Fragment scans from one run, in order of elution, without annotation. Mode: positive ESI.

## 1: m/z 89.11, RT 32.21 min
#mass/charge  abundance
70.066  0.80
71.069  0.06
72.045  0.59
72.082  1.00

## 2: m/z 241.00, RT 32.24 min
#mass/charge  abundance
213.993  0.29
223.976  0.08
232.004  0.27
241.004  1.00

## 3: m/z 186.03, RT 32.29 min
#mass/charge  abundance
62.886  0.04
88.022  0.53
119.048  0.04
139.018  0.05
151.191  0.04
163.018  1.00
164.020  0.04
181.029  0.75

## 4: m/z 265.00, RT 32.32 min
#mass/charge  abundance
212.811  0.05
223.978  0.32
241.988  1.00
256.004  0.24

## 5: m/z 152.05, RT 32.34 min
#mass/charge  abundance
58.066  0.20
59.074  0.24
68.968  0.01
75.922  0.01
92.052  0.01
152.048  1.00

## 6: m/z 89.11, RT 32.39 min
#mass/charge  abundance
70.066  0.67
71.069  0.12
72.045  0.48
72.082  1.00

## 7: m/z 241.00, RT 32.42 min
#mass/charge  abundance
141.837  0.03
167.190  0.04
203.036  0.04
213.993  0.30
223.975  0.04
232.004  0.22
241.004  1.00

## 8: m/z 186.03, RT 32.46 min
#mass/charge  abundance
88.022  0.49
94.056  0.03
121.009  0.03
163.019  1.00
181.029  0.83

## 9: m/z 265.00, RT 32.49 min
#mass/charge  abundance
223.977  0.34
241.988  1.00
256.004  0.27
265.004  0.68

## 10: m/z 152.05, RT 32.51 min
#mass/charge  abundance
58.066  0.22
59.074  0.24
89.060  0.01
152.048  1.00

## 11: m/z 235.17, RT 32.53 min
#mass/charge  abundance
57.071  0.07
79.913  0.05
128.954  0.45
144.993  0.11
189.972  0.06
212.816  0.08
235.170  1.00

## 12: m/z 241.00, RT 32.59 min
#mass/charge  abundance
80.893  0.03
81.997  0.03
99.111  0.03
156.008  0.04
156.036  0.04
213.993  0.26
223.977  0.07
232.004  0.09
241.004  1.00

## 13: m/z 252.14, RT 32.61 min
#mass/charge  abundance
98.985  1.00
104.108  0.77
241.987  0.42

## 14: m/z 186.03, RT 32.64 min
#mass/charge  abundance
83.086  0.05
88.022  0.54
121.008  0.03
130.939  0.05
139.018  0.03
160.831  0.03
163.018  1.00
181.029  0.80

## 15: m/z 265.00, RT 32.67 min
#mass/charge  abundance
80.996  0.03
223.977  0.34
241.988  1.00
256.004  0.28

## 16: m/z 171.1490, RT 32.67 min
#mass/charge  abundance
72.045  0.38
83.086  0.04
89.072  0.80
171.149  1.00

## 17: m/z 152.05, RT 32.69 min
#mass/charge  abundance
55.935  0.01
58.066  0.22
59.074  0.31
86.048  0.01
99.935  0.02
152.047  1.00

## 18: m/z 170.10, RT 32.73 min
#mass/charge  abundance
72.045  0.45
83.086  0.08
89.072  0.77
99.930  0.05
170.097  1.00

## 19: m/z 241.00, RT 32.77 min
#mass/charge  abundance
54.969  0.04
66.038  0.04
70.070  0.04
162.848  0.05
213.992  0.36
223.979  0.06
232.004  0.11
241.004  1.00

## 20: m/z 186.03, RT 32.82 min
#mass/charge  abundance
81.898  0.03
83.087  0.07
88.022  0.56
121.008  0.04
139.018  0.04
145.008  0.04
163.018  1.00
165.811  0.03
181.029  0.70

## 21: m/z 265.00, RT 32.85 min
#mass/charge  abundance
60.900  0.03
144.883  0.04
159.861  0.04
212.819  0.04
220.147  0.04
223.976  0.42
241.988  1.00
256.003  0.29
265.004  0.98

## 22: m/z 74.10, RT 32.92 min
#mass/charge  abundance
55.147  0.02
56.051  0.02
69.788  0.02
74.097  1.00

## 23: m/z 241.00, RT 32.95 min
#mass/charge  abundance
72.038  0.06
90.023  0.07
93.090  0.05
115.001  0.05
213.993  0.24
223.976  0.07
232.003  0.27
241.003  1.00

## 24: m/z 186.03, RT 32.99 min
#mass/charge  abundance
83.086  0.05
88.022  0.53
163.018  1.00
181.029  0.76

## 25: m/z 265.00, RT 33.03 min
#mass/charge  abundance
51.027  0.03
223.977  0.44
241.987  1.00
256.003  0.23
265.004  0.85

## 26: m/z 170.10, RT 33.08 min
#mass/charge  abundance
72.045  0.50
83.086  0.08
89.072  0.95
102.913  0.05
170.097  1.00

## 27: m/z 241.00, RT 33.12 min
#mass/charge  abundance
53.055  0.03
81.093  0.04
133.077  0.05
213.993  0.20
223.976  0.07
232.003  0.17
241.004  1.00

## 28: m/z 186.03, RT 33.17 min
#mass/charge  abundance
83.086  0.06
88.022  0.40
130.939  0.04
139.018  0.05
163.018  1.00
181.029  0.84

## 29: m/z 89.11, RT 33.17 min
#mass/charge  abundance
70.066  0.68
71.069  0.08
72.045  0.59
72.082  1.00

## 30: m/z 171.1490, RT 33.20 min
#mass/charge  abundance
72.045  0.48
83.086  0.04
89.072  0.82
109.078  0.03
171.149  1.00

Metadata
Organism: Mesorhizobium_sp
Mass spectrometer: Q Exactive
Study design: Heterotrophic bacterial isolates from Avena (oat) rhizosphere were grown in plant exudate medium to study which exudate compounds they take up. Spent medium of each isolate is compared with a control spent medium without bacteria.
Preparation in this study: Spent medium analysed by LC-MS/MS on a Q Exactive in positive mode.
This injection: treatment: bacterial isolate incubation in plant exudates; method: Q Exactive, positive mode, LC-MS/MS; strain: URHA0056; material: spent medium
Dataset: Avena isolates exudates uptake
Repository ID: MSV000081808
